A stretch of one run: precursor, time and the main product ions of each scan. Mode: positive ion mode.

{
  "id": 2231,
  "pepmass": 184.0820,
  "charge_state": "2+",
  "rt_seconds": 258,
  "masses": [56.7948,66.9499,68.7295,68.9175,86.0973,95.7550,98.5436,101.0089,110.5369,119.0191,124.1126,129.4119,137.0295,139.6352,142.0350,160.0448,161.0659,179.0768,190.2913,203.5734],
  "heights": [2,3,3,2,3,3,3,5,3,100,3,3,61,3,42,14,13,9,3,3]
}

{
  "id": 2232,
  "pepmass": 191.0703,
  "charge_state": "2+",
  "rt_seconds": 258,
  "masses": [107.0495,135.0806,149.0233,162.5407,167.0553],
  "heights": [4,28,100,2,10]
}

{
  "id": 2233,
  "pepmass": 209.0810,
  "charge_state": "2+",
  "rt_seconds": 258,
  "masses": [107.0496,135.0805,149.0234,167.0556],
  "heights": [7,100,28,12]
}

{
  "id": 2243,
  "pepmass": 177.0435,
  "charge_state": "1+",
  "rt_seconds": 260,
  "masses": [51.9183,58.9788,84.0260,86.8620],
  "heights": [71,87,88,100]
}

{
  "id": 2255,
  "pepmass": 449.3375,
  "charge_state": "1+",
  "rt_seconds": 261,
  "masses": [55.6974,65.0930,103.3875,123.4088,152.5560,157.5636,165.5728,254.5942,307.7005],
  "heights": [73,70,78,78,88,98,91,100,93]
}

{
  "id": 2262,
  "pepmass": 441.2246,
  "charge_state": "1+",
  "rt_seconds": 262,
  "masses": [69.0985,132.0183,165.1582,296.8462,394.2267,405.8699],
  "heights": [71,81,82,100,96,91]
}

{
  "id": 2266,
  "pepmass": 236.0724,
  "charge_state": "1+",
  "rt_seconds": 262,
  "masses": [50.8340,67.1774,74.9315,79.1130,114.5793,151.2627,204.3498],
  "heights": [71,72,100,100,84,98,80]
}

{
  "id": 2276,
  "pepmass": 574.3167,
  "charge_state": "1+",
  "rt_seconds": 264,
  "masses": [82.0240,150.0540,232.8689,363.7398,450.0635,465.0249],
  "heights": [79,83,100,87,91,88]
}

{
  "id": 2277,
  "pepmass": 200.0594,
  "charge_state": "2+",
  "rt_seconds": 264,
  "masses": [58.1653,69.2463,81.0111,98.9757,102.4333,114.9830,115.2891,116.1069,116.9860,132.9933,134.9964,140.0023,153.0070,153.9668,174.2088,176.9825],
  "heights": [7,7,6,77,7,13,8,10,87,9,100,9,32,13,7,37]
}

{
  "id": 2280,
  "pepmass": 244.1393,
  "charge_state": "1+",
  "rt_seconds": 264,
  "masses": [60.0032,61.9831,101.0090,119.0191,137.0296,142.0350,160.0453,161.0430,161.0657,162.8044,179.0522,179.0760,184.0821,203.1118],
  "heights": [3,2,9,100,57,69,29,6,81,3,5,68,6,4]
}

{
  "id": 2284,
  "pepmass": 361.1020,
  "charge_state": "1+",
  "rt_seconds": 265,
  "masses": [87.0446,168.0769,175.2156,258.9985,277.0086,285.7689],
  "heights": [38,40,31,62,100,33]
}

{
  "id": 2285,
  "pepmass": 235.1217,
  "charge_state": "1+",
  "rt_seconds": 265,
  "masses": [50.6534,82.0106,88.5854,118.1234,165.5486],
  "heights": [53,59,69,100,68]
}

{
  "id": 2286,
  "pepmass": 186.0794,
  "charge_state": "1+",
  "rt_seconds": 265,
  "masses": [71.8981,121.0168,133.9831,139.0268,144.0323,179.9101],
  "heights": [21,100,22,57,46,20]
}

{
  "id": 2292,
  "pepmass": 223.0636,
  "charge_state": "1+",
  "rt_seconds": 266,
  "masses": [71.0977,83.9520,136.8585,154.8118,223.0641],
  "heights": [33,34,35,46,100]
}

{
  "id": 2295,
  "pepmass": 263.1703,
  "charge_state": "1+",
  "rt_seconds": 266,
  "masses": [101.0091,119.0192,137.0296,143.0550,160.0454,161.0392,161.0657,178.0550,179.0510,179.0762,190.8334,203.1125,221.1226],
  "heights": [6,100,53,2,5,19,80,3,13,65,2,6,2]
}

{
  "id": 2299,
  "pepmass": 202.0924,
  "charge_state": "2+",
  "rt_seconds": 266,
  "masses": [66.2206,67.9648,85.7827,87.3504,102.0917,118.0352,119.0193,136.0453,137.0288,141.0619,142.0351,160.0455,178.0560],
  "heights": [4,5,5,4,4,4,7,6,4,4,14,100,82]
}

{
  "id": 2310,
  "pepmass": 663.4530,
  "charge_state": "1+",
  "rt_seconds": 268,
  "masses": [191.0846,302.1909,448.4900,643.7603],
  "heights": [100,93,99,99]
}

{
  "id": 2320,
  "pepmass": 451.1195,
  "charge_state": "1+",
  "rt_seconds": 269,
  "masses": [95.8701,113.0108,116.0647,296.1447,415.1423,439.9623],
  "heights": [48,57,43,57,100,56]
}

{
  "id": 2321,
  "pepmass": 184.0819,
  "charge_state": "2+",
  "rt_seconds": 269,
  "masses": [51.6500,54.4632,71.9599,95.9664,98.8200,100.1125,101.0088,104.8474,112.7584,114.3189,119.0191,137.0295,142.0348,160.0454,161.0419,161.0658,161.9001,167.5660,179.0764,194.3368,202.8209],
  "heights": [2,3,3,3,3,3,7,3,3,3,100,64,43,18,3,11,3,3,9,3,3]
}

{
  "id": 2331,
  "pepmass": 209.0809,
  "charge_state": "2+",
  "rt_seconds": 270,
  "masses": [107.0494,135.0805,149.0234,167.0553],
  "heights": [7,100,28,13]
}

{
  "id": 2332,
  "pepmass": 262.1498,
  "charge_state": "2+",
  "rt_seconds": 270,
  "masses": [52.6413,66.5130,83.5353,84.8906,100.1991,110.4824,137.0292,142.0353,160.0455,178.0557,234.3353],
  "heights": [2,3,3,3,2,3,3,9,100,58,3]
}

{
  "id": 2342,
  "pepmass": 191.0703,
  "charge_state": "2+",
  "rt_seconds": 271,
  "masses": [107.0497,135.0804,149.0233,167.0339,167.0556,169.0358],
  "heights": [5,31,100,2,13,2]
}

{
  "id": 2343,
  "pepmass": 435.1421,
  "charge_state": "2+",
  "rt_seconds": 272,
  "masses": [53.4728,55.7111,64.0663,65.4536,83.8395,84.2174,86.2491,160.8095,162.1961,253.7384,348.8037,361.1477,399.1656],
  "heights": [32,30,36,37,31,33,36,35,34,41,41,100,82]
}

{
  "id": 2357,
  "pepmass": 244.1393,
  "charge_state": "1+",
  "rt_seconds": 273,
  "masses": [94.9016,98.0668,101.0091,107.0209,119.0191,137.0295,142.0349,160.0453,161.0412,161.0657,179.0528,179.0763,184.0818],
  "heights": [3,3,11,3,100,75,65,37,10,91,7,85,6]
}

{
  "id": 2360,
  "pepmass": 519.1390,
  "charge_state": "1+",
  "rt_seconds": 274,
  "masses": [58.1581,124.5166,126.2323,164.9315,282.6295,299.0609],
  "heights": [66,87,75,73,79,100]
}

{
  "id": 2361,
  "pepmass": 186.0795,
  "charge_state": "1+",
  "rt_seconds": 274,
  "masses": [121.0168,139.0275,144.0320,157.9489],
  "heights": [100,62,47,33]
}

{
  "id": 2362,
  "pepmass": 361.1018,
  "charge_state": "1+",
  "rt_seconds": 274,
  "masses": [50.0503,57.9732,64.9911,119.0205,175.9133,258.9969,277.0086],
  "heights": [31,29,33,51,42,59,100]
}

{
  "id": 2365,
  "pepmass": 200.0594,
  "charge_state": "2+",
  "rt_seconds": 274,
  "masses": [51.9668,56.3100,58.8489,64.3665,71.1020,85.8642,98.9758,114.9827,116.0205,116.1074,116.9862,132.9933,134.9964,145.0303,153.0072,153.9674,158.9724,176.9834,185.0907,192.0665],
  "heights": [7,6,7,6,7,8,63,16,7,12,86,9,100,8,36,15,11,41,9,7]
}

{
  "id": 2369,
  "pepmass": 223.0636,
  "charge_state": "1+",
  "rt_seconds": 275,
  "masses": [54.0238,79.6120,83.6421,92.5369,104.1706,156.2366,207.0331,223.0636],
  "heights": [21,28,27,30,25,29,29,100]
}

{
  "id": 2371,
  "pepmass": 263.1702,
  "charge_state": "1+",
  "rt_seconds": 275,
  "masses": [84.9124,101.0090,101.9504,119.0191,131.0501,132.1379,137.0295,137.9707,160.0450,161.0394,161.0656,179.0511,179.0761,203.1128,221.1238],
  "heights": [2,7,3,91,2,3,66,3,4,26,100,16,74,8,4]
}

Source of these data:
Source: Homo sapiens
Acquired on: Thermo Scientific Q Exactive Orbitrap
Time: run-in start (before transplantation)
Method: lipidomics positive mode
Clinical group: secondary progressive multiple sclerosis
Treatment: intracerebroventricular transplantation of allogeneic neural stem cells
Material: cerebrospinal fluid
Sample: time group: START
Study: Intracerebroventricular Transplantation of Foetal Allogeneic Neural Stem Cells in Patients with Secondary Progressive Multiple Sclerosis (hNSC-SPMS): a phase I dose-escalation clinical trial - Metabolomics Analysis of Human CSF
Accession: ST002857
